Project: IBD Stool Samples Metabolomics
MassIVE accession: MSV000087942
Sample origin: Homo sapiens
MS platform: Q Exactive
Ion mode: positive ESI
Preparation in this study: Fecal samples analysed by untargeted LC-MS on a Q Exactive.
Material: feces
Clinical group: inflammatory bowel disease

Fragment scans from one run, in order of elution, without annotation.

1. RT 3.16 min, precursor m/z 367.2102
70.0655 3, 84.0810 7, 95.0856 5,
105.0701 4, 119.0862 4, 124.0761 6,
130.0867 3, 135.0811 4, 145.1022 3,
163.1119 4, 180.1022 9, 187.8576 3,
201.0923 3, 275.1261 4, 285.1851 4,
331.1904 6, 349.2019 3, 367.2095 100

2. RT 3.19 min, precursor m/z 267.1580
69.0702 12, 81.0702 9, 95.0855 9,
121.0650 9, 121.1016 12, 123.0805 10,
133.1015 10, 147.1173 9, 187.1131 10,
189.0907 9, 193.0976 9, 221.1172 10,
231.1387 14, 233.1173 13, 249.1127 9,
249.1485 15, 251.1277 11, 267.1571 100

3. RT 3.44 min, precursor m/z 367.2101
67.0546 6, 81.0701 9, 84.0810 7,
93.0698 6, 99.0806 6, 105.0702 6,
107.0857 6, 119.0861 6, 121.0652 8,
121.1016 9, 131.0858 8, 133.1015 6,
174.0553 11, 180.1026 9, 331.1907 11,
349.1992 7, 351.0977 5, 367.2096 100

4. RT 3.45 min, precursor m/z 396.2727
70.0655 7, 81.0701 7, 85.0649 5,
86.0965 7, 91.0545 5, 95.0857 7,
107.0495 6, 109.1014 9, 117.0700 6,
133.1016 9, 145.1016 7, 159.1172 6,
161.1325 5, 180.1023 5, 226.0534 10,
263.0819 9, 343.1905 6, 396.2724 100

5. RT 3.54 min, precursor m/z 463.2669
81.0701 8, 86.0966 12, 91.8887 12,
91.8911 6, 95.0856 11, 116.0712 6,
123.0808 8, 124.0761 8, 141.0916 7,
152.0568 9, 159.1172 9, 180.1027 12,
191.1075 6, 219.1386 7, 271.1659 11,
307.9994 7, 338.1238 6, 463.2668 100

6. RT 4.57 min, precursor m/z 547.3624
67.0547 9, 69.0703 11, 81.0701 15,
93.0700 7, 95.0857 14, 107.0858 7,
109.1015 7, 111.0804 7, 119.0858 10,
134.0966 9, 135.0303 7, 135.1174 7,
145.1017 9, 180.1025 6, 268.3198 7,
529.3493 15, 530.3112 6, 547.3621 100

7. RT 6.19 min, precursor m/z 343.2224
87.0440 5, 89.0599 12, 90.9767 7,
91.8903 4, 95.0856 4, 105.0335 4,
124.9158 4, 133.0865 7, 138.8815 4,
157.8727 3, 163.0755 5, 166.2094 4,
177.1127 5, 200.9349 4, 343.2226 100
